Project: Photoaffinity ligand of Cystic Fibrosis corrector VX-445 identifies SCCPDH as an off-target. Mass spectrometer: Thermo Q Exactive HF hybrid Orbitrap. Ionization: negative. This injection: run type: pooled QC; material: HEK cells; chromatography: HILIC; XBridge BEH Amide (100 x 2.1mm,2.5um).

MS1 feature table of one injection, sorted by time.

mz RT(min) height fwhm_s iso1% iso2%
111.008 8.29 4.1e4 5 - -
431.016 8.29 4.0e4 10 - -
465.018 8.29 3.1e4 11 - -
451.003 8.29 3.1e4 12 - -
415.021 8.29 2.9e4 11 - -
483.009 8.29 2.5e4 13 - -
235.003 8.30 6.1e4 12 - -
166.974 8.30 5.5e4 6 - -
118.050 8.30 5.5e4 10 - -
481.013 8.30 3.9e4 10 - -
415.003 8.30 3.2e4 9 - -
390.029 8.30 2.9e4 9 - -
495.028 8.30 2.8e4 8 - -
303.354 8.30 2.7e4 5 - -
657.125 8.30 2.7e4 3 - -
404.054 8.31 1.4e5 6 13 -
359.996 8.31 9.7e4 8 - -
700.157 8.31 7.6e4 4 - -
94.995 8.31 6.7e4 13 - -
135.029 8.31 6.5e4 11 - -
115.003 8.31 6.0e4 18 - -
168.981 8.31 4.3e4 10 - -
381.019 8.31 4.0e4 13 - -
254.078 8.31 3.8e4 9 - -
240.051 8.31 3.7e4 8 - -
328.990 8.31 3.6e4 8 - -
463.022 8.31 3.4e4 14 - -
77.004 8.31 2.8e4 6 - -
384.994 8.31 2.7e4 12 - -
343.006 8.31 2.6e4 7 - -
351.070 8.32 1.8e5 5 - -
167.997 8.32 1.3e5 4 - -
168.990 8.32 1.0e5 5 - -
572.258 8.32 9.4e4 5 36 -
249.055 8.32 8.3e4 4 - -
374.114 8.32 7.0e4 5 - -
306.050 8.32 5.8e4 5 - -
125.023 8.32 5.3e4 4 - -
349.013 8.32 4.9e4 13 - -
399.009 8.32 4.3e4 15 - -
141.019 8.32 4.2e4 4 - -
201.001 8.32 4.1e4 8 - -
449.006 8.32 3.9e4 15 - -
261.003 8.32 3.7e4 9 - -
99.009 8.32 3.3e4 5 - -
363.028 8.32 3.1e4 7 - -
305.023 8.32 2.8e4 7 - -
211.006 8.32 2.8e4 10 - -
278.993 8.32 2.8e4 8 - -
298.996 8.32 2.6e4 10 - -
128.996 8.32 2.6e4 13 - -
445.032 8.32 2.6e4 11 - -
302.052 8.33 1.8e5 7 17 -
277.033 8.33 1.3e5 5 - -
87.009 8.33 1.0e5 7 - -
175.072 8.33 8.4e4 6 - -
153.000 8.33 8.3e4 7 - -
185.056 8.33 7.0e4 5 - -
110.984 8.33 6.4e4 5 - -
267.010 8.33 6.3e4 12 - -
317.006 8.33 5.6e4 12 - -
299.016 8.33 5.5e4 10 - -
273.979 8.33 5.3e4 5 - -
185.006 8.33 4.7e4 10 - -
367.003 8.33 4.3e4 13 - -
652.212 8.33 3.5e4 4 - -
302.991 8.33 3.5e4 14 - -
469.030 8.33 3.3e4 9 - -
228.996 8.33 3.2e4 11 - -
165.040 8.33 3.1e4 8 - -
310.999 8.33 3.1e4 10 - -
437.007 8.33 2.7e4 3 - -
225.897 8.33 2.7e4 5 - -
86.517 8.33 2.6e4 5 - -
397.013 8.33 2.5e4 13 - -
102.056 8.34 8.1e4 6 - -
193.035 8.34 7.7e4 5 - -
367.105 8.34 7.5e4 6 - -
116.928 8.34 5.5e4 7 - -
291.049 8.34 5.4e4 5 - -
697.104 8.34 5.0e4 4 - -
334.997 8.34 4.5e4 13 - -
455.015 8.34 4.2e4 10 - -
247.093 8.34 4.1e4 5 - -
120.993 8.34 3.5e4 8 - -
360.998 8.34 3.3e4 7 - -
93.009 8.34 3.3e4 159 - -
86.515 8.34 3.2e4 6 - -
425.025 8.34 2.9e4 4 - -
418.183 8.35 2.4e5 4 15 -
308.099 8.35 1.2e5 6 14 -
229.083 8.35 1.0e5 4 - -
114.055 8.35 9.0e4 4 - -
675.123 8.35 5.5e4 5 - -
145.061 8.35 4.7e4 5 - -
390.870 8.35 3.0e4 20 - -
286.996 8.35 2.9e4 4 - -
275.089 8.36 2.3e5 4 13 -
414.043 8.36 1.9e5 6 17 -
293.081 8.36 1.8e5 4 12 -
